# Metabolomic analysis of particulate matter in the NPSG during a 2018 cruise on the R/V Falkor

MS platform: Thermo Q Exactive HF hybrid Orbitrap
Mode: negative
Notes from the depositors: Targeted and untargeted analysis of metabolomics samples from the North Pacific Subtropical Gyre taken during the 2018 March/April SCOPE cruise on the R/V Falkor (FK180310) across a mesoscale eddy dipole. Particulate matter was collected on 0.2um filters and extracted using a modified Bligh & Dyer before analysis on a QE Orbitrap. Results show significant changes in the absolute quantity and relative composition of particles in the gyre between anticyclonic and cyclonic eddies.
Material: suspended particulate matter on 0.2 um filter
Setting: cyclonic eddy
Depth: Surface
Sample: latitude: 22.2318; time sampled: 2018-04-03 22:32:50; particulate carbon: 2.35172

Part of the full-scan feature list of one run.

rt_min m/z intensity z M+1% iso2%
13.61 98.966 2.4e5 - - -
13.63 336.846 3.1e5 - - -
13.63 352.811 2.0e5 - - -
13.63 254.894 2.0e5 - - -
13.63 105.959 1.7e5 - - -
13.64 84.008 1.4e5 - - -
13.66 274.888 3.2e5 - - -
13.66 61.009 1.9e5 - - -
13.67 123.901 3.4e5 - - -
13.69 258.874 3.4e5 - - -
13.69 238.879 2.9e5 - - -
13.70 326.848 2.2e5 - - -
13.72 61.017 5.8e5 - - -
13.72 129.055 2.5e5 - - -
13.72 198.927 1.1e5 - - -
13.73 131.035 5.5e5 - - -
13.73 92.024 5.5e5 - - -
13.73 136.051 5.0e5 - - -
13.73 105.045 4.6e5 - - -
13.73 123.055 4.0e5 - - -
13.73 159.067 3.8e5 - - -
13.73 171.067 3.6e5 - - -
13.73 93.008 2.5e5 - - -
13.73 60.957 2.5e5 - - -
13.73 189.078 2.3e5 - - -
13.73 138.066 2.0e5 - - -
13.73 119.024 1.8e5 - - -
13.73 97.030 1.7e5 - - -
13.73 114.019 1.7e5 - - -
13.73 173.082 1.4e5 - - -
13.75 164.934 3.5e5 - - -
13.75 61.027 2.9e5 - - -
13.77 61.003 3.5e5 - - -
13.77 76.969 3.3e5 - - -
13.77 272.855 2.9e5 - - -
13.77 205.072 1.7e5 - - -
13.77 125.899 1.5e5 - - -
13.78 176.932 3.5e5 - - -
13.78 146.071 1.7e5 - - -
13.78 203.093 1.5e5 - - -
13.80 115.039 1.6e5 - - -
13.81 60.974 2.3e5 - - -
13.83 254.894 1.1e5 - - -
13.84 114.935 2.7e5 - - -
13.84 196.885 1.3e5 - - -
13.87 148.051 5.4e5 - - -
13.87 65.013 5.1e5 - - -
13.87 82.029 5.1e5 - - -
13.87 95.024 3.6e5 - - -
13.87 150.066 3.6e5 - - -
13.87 107.024 3.2e5 - - -
13.87 66.009 2.8e5 - - -
13.87 186.078 2.8e5 - - -
13.87 124.051 2.5e5 - - -
13.87 101.060 2.4e5 - - -
13.87 202.073 2.3e5 - - -
13.87 137.035 1.8e5 - - -
13.87 160.051 1.7e5 - - -
13.87 138.066 1.7e5 - - -
13.87 113.035 1.4e5 - - -
13.87 190.073 1.2e5 - - -
13.87 218.944 1.1e5 - - -
13.89 133.984 3.4e5 - - -
13.89 111.019 1.4e5 - - -
13.90 210.908 3.4e5 - - -
13.90 161.081 1.9e5 - - -
13.90 117.018 1.8e5 - - -
13.90 129.018 1.5e5 - - -
13.90 98.966 1.5e5 - - -
13.90 96.911 1.4e5 - - -
13.90 108.056 1.3e5 - - -
13.90 201.077 1.3e5 - - -
13.90 94.029 9.0e4 - - -
13.95 191.056 1.0e5 - - -
13.98 196.927 2.2e5 - - -
13.98 98.966 1.6e5 - - -
13.98 97.065 1.0e5 - - -
13.99 135.970 1.7e5 - - -
13.99 60.974 1.6e5 - - -
13.99 253.922 1.2e5 - - -
14.01 252.921 2.1e5 - - -
14.01 213.073 8.0e4 - - -
14.02 194.931 6.2e5 - - -
14.04 61.004 1.3e5 - - -
14.04 243.124 1.3e5 - - -
14.04 254.919 1.0e5 - - -
14.08 60.967 4.7e5 - - -
14.08 110.035 3.6e5 - - -
14.08 111.055 2.4e5 - - -
14.08 94.913 1.6e5 - - -
14.08 147.029 1.4e5 - - -
14.08 156.942 1.1e5 - - -
14.10 125.035 2.1e5 - - -
14.10 213.149 1.5e5 - - -
14.12 61.017 4.8e5 - - -
14.12 202.073 1.3e5 - - -
14.12 89.013 7.8e4 - - -
14.13 108.019 4.1e5 - - -
14.13 107.043 3.5e5 - - -
14.13 90.009 2.6e5 - - -
